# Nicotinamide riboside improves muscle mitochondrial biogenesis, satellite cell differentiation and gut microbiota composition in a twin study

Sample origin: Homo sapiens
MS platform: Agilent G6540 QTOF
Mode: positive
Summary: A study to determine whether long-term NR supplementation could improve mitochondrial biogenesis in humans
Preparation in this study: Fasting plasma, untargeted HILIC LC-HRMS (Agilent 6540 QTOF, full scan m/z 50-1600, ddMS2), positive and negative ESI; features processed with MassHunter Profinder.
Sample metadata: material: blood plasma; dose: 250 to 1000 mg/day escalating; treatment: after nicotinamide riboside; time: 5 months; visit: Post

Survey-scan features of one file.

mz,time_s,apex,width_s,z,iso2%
672.524,73,5.7e2,21,-,-
251.151,73,4.4e2,6,-,-
181.131,73,4.1e2,5,-,-
279.156,73,4.1e2,7,-,-
562.324,73,1.8e3,4,1,-
606.449,73,1.4e3,4,1,-
566.323,73,1.4e3,4,-,-
425.368,73,1.0e3,7,-,-
732.343,73,7.4e2,4,-,-
536.372,73,6.6e2,4,-,-
732.546,73,4.7e2,4,-,-
224.177,73,4.0e2,13,-,-
300.206,73,3.9e2,4,-,-
1067.702,74,2.2e3,3,1,-
168.122,74,8.7e2,15,-,-
580.434,74,8.4e2,2,-,-
623.286,74,6.9e2,2,-,-
208.170,74,4.5e2,11,-,-
225.123,74,3.9e2,3,-,-
1001.691,75,2.0e3,3,1,-
1065.686,75,1.6e3,4,-,-
541.450,75,9.9e2,4,-,-
469.392,75,9.0e2,26,-,-
613.252,75,8.4e2,3,1,-
351.329,75,6.4e2,33,-,-
532.438,75,6.2e2,16,-,-
1281.930,75,5.2e2,2,-,-
618.483,75,4.7e2,3,-,-
560.310,75,2.1e3,4,1,-
594.482,75,1.5e3,4,-,-
611.243,75,1.4e3,4,1,-
504.344,75,1.2e3,4,-,-
114.055,75,1.2e3,21,-,-
1114.677,75,7.8e2,4,1,-
615.312,75,5.9e2,4,-,-
251.187,75,4.8e2,6,-,-
343.165,75,4.0e2,5,-,-
1279.916,75,4.0e2,5,-,-
308.294,76,2.0e3,37,-,-
578.417,76,1.8e3,4,1,-
585.374,76,9.5e2,4,-,-
282.281,76,7.4e2,13,-,-
158.081,76,6.7e2,3,-,-
109.076,76,6.2e2,15,-,-
721.589,76,5.6e2,4,-,-
90.935,76,5.0e2,13,-,-
181.169,76,4.4e2,9,-,-
999.677,76,1.1e3,2,1,-
619.258,76,1.0e3,2,-,-
538.538,76,4.9e2,5,-,-
214.180,76,4.4e2,5,-,-
601.266,77,2.2e3,5,1,-
508.339,77,2.2e3,2,-,-
717.554,77,1.6e3,4,1,-
315.203,77,1.2e3,3,-,-
598.384,77,9.8e2,2,-,-
282.278,77,6.3e2,12,-,-
1120.597,77,5.8e2,2,-,-
598.314,77,5.7e2,2,-,-
601.470,77,5.5e2,20,-,-
193.143,77,5.3e2,12,-,-
576.403,77,5.2e2,4,-,-
119.090,77,4.5e2,8,-,-
426.366,77,4.0e2,7,-,-
590.453,78,1.2e3,4,-,-
566.452,78,1.2e3,5,1,-
223.217,78,6.0e2,10,-,-
811.610,78,4.6e2,4,-,-
975.679,78,4.1e2,3,-,-
452.394,78,2.4e3,56,-,-
1037.659,78,1.3e3,5,1,-
688.521,78,4.8e2,10,-,-
157.135,78,4.1e2,8,-,-
319.283,78,4.1e2,8,-,-
1254.906,78,4.1e2,2,-,-
309.296,78,4.0e2,15,-,-
1277.905,78,4.0e2,3,-,-
280.240,78,3.9e2,7,-,-
1013.657,79,1.7e3,2,1,-
105.954,79,1.2e3,17,-,-
585.225,79,1.1e3,4,-,-
719.569,79,9.7e2,8,1,-
595.256,79,9.6e2,3,-,-
574.383,79,8.3e2,5,-,-
374.253,79,6.0e2,3,-,-
365.345,79,4.9e2,24,-,-
385.352,79,4.8e2,7,-,-
691.541,79,4.7e2,4,-,-
290.284,79,4.2e2,6,-,-
710.209,79,4.1e2,11,-,-
167.093,79,2.1e3,3,-,-
1135.668,79,1.5e3,2,1,-
989.659,79,1.4e3,2,-,-
606.297,79,1.2e3,2,-,-
515.411,79,5.8e2,16,-,-
378.325,79,5.0e2,13,-,-
811.601,79,4.9e2,4,-,-
396.358,79,4.0e2,9,-,-
590.322,80,2.1e3,4,-,-
590.383,80,1.8e3,4,-,-
272.185,80,1.2e3,2,-,-
582.296,80,1.1e3,3,-,-
1061.656,80,9.6e2,3,1,-
402.286,80,8.6e2,5,-,-
234.222,80,4.1e2,6,-,-
566.322,81,2.2e3,4,1,-
217.015,81,1.2e3,8,-,-
776.514,81,1.1e3,5,-,-
537.373,81,9.3e2,5,-,-
219.013,81,6.5e2,7,-,-
562.422,81,4.2e2,2,-,-
213.142,81,4.2e2,10,-,-
623.293,81,4.0e2,5,-,-
562.327,81,1.7e3,5,-,-
136.048,81,1.4e3,4,-,-
585.477,81,5.1e2,23,-,-
114.419,81,5.0e2,2,-,-
172.119,82,2.1e3,3,-,-
506.358,82,1.6e3,4,1,-
231.145,82,6.6e2,4,-,-
195.185,82,5.9e2,20,-,-
302.197,82,1.7e3,4,-,-
152.022,82,8.2e2,4,-,-
1085.662,82,6.1e2,6,-,-
672.289,83,2.0e3,4,1,-
175.987,83,5.4e2,5,-,-
159.105,83,4.5e2,4,-,-
621.271,84,1.1e3,2,-,-
336.309,84,7.7e2,4,-,-
534.353,84,7.0e2,3,-,-
1071.166,84,6.0e2,3,-,-
150.127,84,4.2e2,5,-,-
777.517,84,3.8e2,4,-,-
1096.617,84,7.9e2,2,1,-
1051.686,84,6.8e2,2,-,-
1585.021,84,6.4e2,2,1,108
1053.693,84,5.2e2,2,-,-
351.245,84,4.2e2,7,-,-
271.165,85,8.9e2,6,-,-
583.254,85,6.8e2,4,-,-
378.331,85,5.7e2,5,-,-
534.389,85,5.6e2,3,-,-
372.239,85,4.3e2,4,-,-
619.257,86,1.0e3,3,-,-
1067.138,86,8.0e2,2,-,-
356.190,86,3.8e2,5,-,-
1559.004,86,2.3e3,2,1,95
257.114,86,1.2e3,2,-,-
578.392,86,1.2e3,3,-,-
1054.631,86,1.2e3,2,1,-
526.862,86,7.0e2,8,-,-
1556.990,86,7.0e2,2,-,-
142.088,86,6.8e2,7,-,-
258.111,87,2.1e3,6,1,-
1080.605,87,1.9e3,2,1,-
1043.136,87,1.2e3,4,1,-
283.238,87,9.2e2,4,-,-
104.106,87,8.8e2,6,-,-
1277.903,87,6.5e2,6,1,82
521.172,87,6.1e2,5,-,-
963.643,87,4.2e2,4,-,-
527.310,87,3.9e2,4,-,-
330.228,87,2.5e3,6,-,-
166.063,87,1.9e3,7,-,-
1030.132,87,1.1e3,3,2,-
1532.988,87,9.7e2,3,1,-
770.463,87,7.9e2,3,2,-
1019.134,87,7.0e2,2,-,-
1068.582,87,6.3e2,4,-,-
670.326,87,6.2e2,4,-,-
1253.904,87,5.7e2,4,1,-
782.462,87,5.3e2,3,2,-
313.274,88,1.6e3,5,-,-
554.393,88,1.6e3,4,-,-
1508.986,88,1.2e3,3,1,-
1303.918,88,4.4e2,5,-,-
595.258,89,1.4e3,4,1,-
1044.585,89,1.3e3,5,1,-
620.326,89,1.3e3,5,1,-
259.166,89,5.5e2,6,-,-
1484.987,89,5.1e2,2,-,-
1001.675,89,6.5e2,6,1,-
251.154,89,4.5e2,5,-,-
256.174,89,4.3e2,9,-,-
289.292,89,4.3e2,22,-,-
586.231,89,4.1e2,3,-,-
208.134,90,1.7e3,3,-,-
987.643,90,1.3e3,4,1,-
1011.641,90,1.2e3,3,1,-
328.211,90,9.8e2,4,-,-
506.322,90,8.1e2,4,-,-
284.063,90,6.8e2,2,-,-
979.664,90,5.0e2,4,-,-
171.149,90,4.9e2,4,-,-
598.318,90,4.0e2,5,-,-
516.306,90,2.2e3,4,1,-
640.318,90,1.6e3,4,1,-
227.175,90,1.2e3,24,-,-
532.280,90,9.3e2,4,-,-
834.599,90,4.3e2,7,-,-
